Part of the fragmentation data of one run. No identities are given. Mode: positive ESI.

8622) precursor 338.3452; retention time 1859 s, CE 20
50-100%: m/z 338.3421 / 90.0553

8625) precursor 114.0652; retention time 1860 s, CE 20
50-100%: m/z 114.0669 / 70.0651

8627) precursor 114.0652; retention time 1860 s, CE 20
50-100%: m/z 114.0665 / 70.0649

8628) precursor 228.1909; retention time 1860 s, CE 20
10-50%: m/z 109.1020 / 81.0695 / 67.0546
50-100%: m/z 95.0854

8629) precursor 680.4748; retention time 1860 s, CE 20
10-50%: m/z 664.4544 / 607.3915 / 665.4628
50-100%: m/z 663.4539

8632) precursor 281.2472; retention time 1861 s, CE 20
50-100%: m/z 73.0283

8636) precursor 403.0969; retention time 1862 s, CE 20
50-100%: m/z 403.0921

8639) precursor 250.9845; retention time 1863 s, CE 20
10-50%: m/z 196.9644
50-100%: m/z 223.9762 / 241.9878 / 250.9870

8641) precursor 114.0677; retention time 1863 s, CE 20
50-100%: m/z 70.0654 / 114.0668

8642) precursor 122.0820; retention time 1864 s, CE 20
50-100%: m/z 122.0966

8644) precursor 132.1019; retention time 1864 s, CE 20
50-100%: m/z 86.0961

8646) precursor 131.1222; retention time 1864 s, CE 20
10-50%: m/z 89.0705 / 131.1185
50-100%: m/z 86.0964

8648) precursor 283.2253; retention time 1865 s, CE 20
50-100%: m/z 73.0285

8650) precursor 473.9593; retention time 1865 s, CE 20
50-100%: m/z 473.9575 / 464.9581

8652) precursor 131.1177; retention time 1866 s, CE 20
50-100%: m/z 86.0959

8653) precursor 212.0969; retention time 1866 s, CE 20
50-100%: m/z 212.0941

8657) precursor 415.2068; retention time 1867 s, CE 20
50-100%: m/z 119.0866

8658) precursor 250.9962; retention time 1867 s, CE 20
10-50%: m/z 196.9657
50-100%: m/z 223.9760 / 241.9870

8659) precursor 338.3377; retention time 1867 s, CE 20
50-100%: m/z 338.3412

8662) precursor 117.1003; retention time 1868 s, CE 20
10-50%: m/z 70.0655
50-100%: m/z 72.0811

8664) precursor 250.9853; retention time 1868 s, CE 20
50-100%: m/z 223.9760 / 241.9874 / 196.9646 / 250.9874

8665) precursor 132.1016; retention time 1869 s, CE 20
50-100%: m/z 86.0966

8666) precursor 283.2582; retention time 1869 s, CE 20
50-100%: m/z 73.0280

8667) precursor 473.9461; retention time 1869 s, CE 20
50-100%: m/z 464.9579

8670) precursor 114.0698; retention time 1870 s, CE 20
50-100%: m/z 114.0673 / 70.0648

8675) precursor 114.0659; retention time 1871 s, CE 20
50-100%: m/z 114.0660 / 70.0652

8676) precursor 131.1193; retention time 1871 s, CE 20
50-100%: m/z 86.0968

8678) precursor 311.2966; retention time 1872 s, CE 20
50-100%: m/z 91.0542

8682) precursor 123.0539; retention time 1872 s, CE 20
50-100%: m/z 122.0965

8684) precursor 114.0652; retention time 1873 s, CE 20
50-100%: m/z 114.0656 / 70.0651

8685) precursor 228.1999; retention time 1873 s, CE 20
10-50%: m/z 67.0538
50-100%: m/z 95.0854 / 109.1011 / 81.0700

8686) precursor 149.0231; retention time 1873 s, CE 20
50-100%: m/z 108.0807

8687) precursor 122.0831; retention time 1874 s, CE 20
50-100%: m/z 122.0973

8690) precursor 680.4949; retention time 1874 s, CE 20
10-50%: m/z 664.4562 / 607.3960 / 665.4549
50-100%: m/z 663.4528

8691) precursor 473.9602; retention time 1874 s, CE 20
50-100%: m/z 473.9534 / 464.9575

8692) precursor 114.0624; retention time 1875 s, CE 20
50-100%: m/z 70.0653

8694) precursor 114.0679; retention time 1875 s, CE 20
50-100%: m/z 114.0665 / 70.0653

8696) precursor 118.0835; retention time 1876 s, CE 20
50-100%: m/z 72.0810

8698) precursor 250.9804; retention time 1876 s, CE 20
50-100%: m/z 223.9768 / 241.9853 / 196.9659

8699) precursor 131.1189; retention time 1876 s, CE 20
50-100%: m/z 86.0965

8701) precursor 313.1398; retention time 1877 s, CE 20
10-50%: m/z 149.0237 / 297.2759 / 279.2310
50-100%: m/z 91.0539

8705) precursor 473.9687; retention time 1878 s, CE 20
50-100%: m/z 464.9570

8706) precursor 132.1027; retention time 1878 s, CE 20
50-100%: m/z 86.0964

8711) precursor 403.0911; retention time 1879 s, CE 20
50-100%: m/z 403.0906 / 385.0828

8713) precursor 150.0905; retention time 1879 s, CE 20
50-100%: m/z 150.0920

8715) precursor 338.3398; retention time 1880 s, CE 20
50-100%: m/z 90.0546 / 338.3435

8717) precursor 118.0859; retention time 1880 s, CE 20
50-100%: m/z 72.0807

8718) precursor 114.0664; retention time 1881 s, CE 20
50-100%: m/z 114.0665 / 70.0657

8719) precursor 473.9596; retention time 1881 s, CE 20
50-100%: m/z 473.9573

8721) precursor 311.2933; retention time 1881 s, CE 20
10-50%: m/z 297.2789
50-100%: m/z 91.0539

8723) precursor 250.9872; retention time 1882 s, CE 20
10-50%: m/z 250.9884
50-100%: m/z 241.9871 / 223.9771 / 196.9663

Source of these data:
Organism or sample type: Homo sapiens
Acquired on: Bruker Impact II QqTOF
Preparation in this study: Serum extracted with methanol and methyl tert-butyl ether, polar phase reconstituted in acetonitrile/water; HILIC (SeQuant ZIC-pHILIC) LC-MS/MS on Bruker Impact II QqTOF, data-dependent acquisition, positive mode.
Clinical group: compensated NAFLD-related cirrhosis
Method: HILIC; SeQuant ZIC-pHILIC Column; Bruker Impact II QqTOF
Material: serum
Sample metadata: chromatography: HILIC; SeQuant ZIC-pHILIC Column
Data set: Cirrhosis-related metabolomics study
Repository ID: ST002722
